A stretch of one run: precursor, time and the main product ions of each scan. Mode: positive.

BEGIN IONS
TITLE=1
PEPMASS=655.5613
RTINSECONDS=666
655.5645 100
226.9519 58
653.5335 50
653.4813 38
653.4170 35
620.0847 30
595.5408 29
270.9786 28
235.1337 28
431.2968 27
151.0874 25
178.9647 25
449.2408 25
586.8795 24
279.1983 23
287.2706 23
492.5618 23
619.4505 23
653.6130 23
432.8839 23
494.5546 23
515.3998 23
END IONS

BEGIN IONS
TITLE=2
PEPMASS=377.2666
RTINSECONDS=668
375.2210 100
107.0714 41
331.2311 41
147.0752 36
375.1883 36
131.1016 35
252.2870 35
125.1076 34
165.0850 34
214.1259 34
152.0699 33
318.2127 33
57.0457 31
158.9670 31
190.0859 31
282.2794 31
177.0976 30
289.1422 30
319.1713 30
123.0458 29
180.0738 29
218.0845 29
END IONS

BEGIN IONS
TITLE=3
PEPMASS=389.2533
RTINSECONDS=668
389.2513 100
387.2201 14
244.0938 10
107.0877 10
275.0990 9
331.1581 9
291.1352 9
293.2479 8
163.1114 8
219.1053 8
276.2655 8
149.0220 8
177.0920 8
188.9828 8
344.7760 8
135.0804 7
387.2614 7
133.9597 7
219.0699 7
334.1700 7
387.2916 7
211.8454 7
END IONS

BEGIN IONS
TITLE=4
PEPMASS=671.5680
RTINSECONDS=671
311.2939 100
669.5853 68
283.2653 67
668.6178 51
669.6257 32
312.2968 32
226.9521 27
241.0655 23
669.4240 22
668.5507 22
669.4647 21
193.0859 21
362.9248 18
140.1421 16
164.0866 16
601.4668 16
335.1910 16
669.3461 16
169.2122 15
184.1698 15
209.1890 15
322.2121 15
END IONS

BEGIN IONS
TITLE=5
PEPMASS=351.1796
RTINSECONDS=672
349.1843 100
290.2364 39
351.1780 39
217.0922 35
147.0896 34
138.1162 33
191.0668 33
121.0624 32
260.2361 32
292.1417 31
150.0932 30
291.2579 30
205.1185 29
285.1053 29
310.0290 29
97.0864 28
129.1287 28
293.1382 28
185.1134 27
271.1719 27
289.1523 27
349.2385 27
END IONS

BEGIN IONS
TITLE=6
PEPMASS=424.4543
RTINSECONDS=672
424.4509 100
228.2335 22
422.3014 15
193.0804 12
116.9266 11
158.9670 10
123.1231 9
135.0080 9
200.2022 9
170.1508 9
172.1715 9
163.0709 8
317.1751 8
422.4304 8
199.1986 8
200.1632 8
365.1585 8
422.1920 8
109.1054 8
179.0681 8
183.1098 8
250.1797 8
END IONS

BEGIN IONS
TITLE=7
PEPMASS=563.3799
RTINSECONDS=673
226.9515 100
563.3740 62
158.9676 27
561.4359 23
561.3599 15
560.4990 15
561.4782 11
561.4086 10
264.1226 9
560.4285 9
135.0042 9
284.3132 9
519.4012 9
281.2904 9
501.3890 9
407.3770 8
447.2918 8
270.2877 8
379.2111 8
473.4412 8
524.3461 8
123.0458 8
END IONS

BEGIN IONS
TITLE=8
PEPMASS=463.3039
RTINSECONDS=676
463.3004 100
461.3477 76
461.3300 40
461.2929 33
461.2801 32
137.1332 28
329.1588 26
226.9626 25
461.3236 25
235.1323 24
207.0728 19
375.1998 19
254.2889 17
307.2213 17
319.2367 17
193.1579 17
124.0745 16
400.2898 16
223.1395 16
123.0450 16
259.0943 16
279.1566 16
END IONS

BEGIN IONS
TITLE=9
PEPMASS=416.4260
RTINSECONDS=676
416.4248 100
289.2201 13
401.2820 11
414.2024 11
207.1015 10
279.1282 10
347.2719 9
277.1830 9
266.8954 9
292.1349 9
116.0502 9
181.0580 9
221.1135 9
328.1160 9
195.0601 8
261.1037 8
123.1164 8
235.1292 8
239.1196 8
303.0459 8
165.1310 8
259.1360 7
END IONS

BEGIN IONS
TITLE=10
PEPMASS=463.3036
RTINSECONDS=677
463.3027 100
461.3209 33
461.3636 30
461.2755 25
177.0552 19
460.7862 18
375.1901 17
178.1002 17
403.2786 16
325.2417 15
103.9781 14
404.2337 14
389.2435 14
397.2691 14
177.0896 14
227.0242 14
399.2153 14
153.0876 14
205.1213 14
337.1611 14
350.2118 14
171.0242 13
END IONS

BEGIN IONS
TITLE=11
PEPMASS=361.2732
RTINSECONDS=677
158.9624 100
90.9768 50
361.2697 42
226.9540 36
131.1106 32
235.1445 32
291.1288 30
249.1953 29
192.0723 29
190.9842 28
345.1609 28
205.0386 27
359.2646 27
91.1212 27
317.1625 27
222.0497 25
108.0788 25
178.0895 24
271.1523 24
218.0904 23
277.1863 23
313.2011 23
END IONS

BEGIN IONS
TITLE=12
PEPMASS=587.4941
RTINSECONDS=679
585.4894 100
123.0408 80
475.4265 75
585.5773 64
317.2077 58
365.1964 54
333.2793 50
387.2881 50
529.3502 50
359.2168 49
380.2504 49
415.3534 48
525.4788 48
585.9194 48
278.1413 46
261.1957 44
277.1729 44
317.0277 44
374.6629 44
385.2618 44
449.2426 44
455.2700 44
END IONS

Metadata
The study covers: Acropora, Porites
Instrument: maXis
Sample: setting: Flint island; material: coral or algae tissue disc; transect sample: B; method: maXis qTOF positive mode; extract: 70% methanol
Dataset: Southern Line Islands Coral Interactions metabolome
